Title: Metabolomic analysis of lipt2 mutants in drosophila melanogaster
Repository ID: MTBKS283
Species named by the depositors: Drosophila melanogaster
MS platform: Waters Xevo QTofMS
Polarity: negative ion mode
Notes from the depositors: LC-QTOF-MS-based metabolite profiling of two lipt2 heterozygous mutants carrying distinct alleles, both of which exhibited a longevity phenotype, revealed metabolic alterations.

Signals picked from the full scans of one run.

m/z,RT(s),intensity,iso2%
187.010,19,1.4e2,-
201.026,20,5.6e2,13
269.012,20,2.3e1,-
127.001,21,1.4e2,-
299.006,21,1.3e2,-
283.028,21,9.5e1,-
396.987,21,7.9e1,-
141.017,21,1.1e3,-
156.991,21,9.8e2,8
142.975,21,1.2e2,-
238.996,21,1.1e2,-
434.953,21,9.0e1,-
478.987,21,8.6e1,-
321.000,21,8.3e1,-
418.972,21,5.5e1,-
532.927,21,4.5e1,-
301.005,21,3.3e1,-
284.995,21,2.7e1,-
305.027,21,2.1e1,-
173.105,22,7.3e1,-
224.979,22,1.6e1,-
236.065,23,1.4e2,-
300.006,23,2.1e1,-
154.062,24,7.4e2,-
252.043,24,8.9e1,-
110.074,24,3.9e1,-
109.040,24,1.6e1,-
152.083,24,4.4e2,-
88.041,25,2.0e2,-
74.025,25,2.1e1,-
124.008,26,1.2e3,-
145.062,26,4.9e2,-
104.035,26,1.3e2,-
325.127,26,1.3e2,-
131.043,26,8.0e1,-
239.078,26,7.7e1,-
143.034,26,5.7e1,-
286.981,26,4.1e1,-
127.052,26,2.8e1,-
179.056,26,6.1e2,-
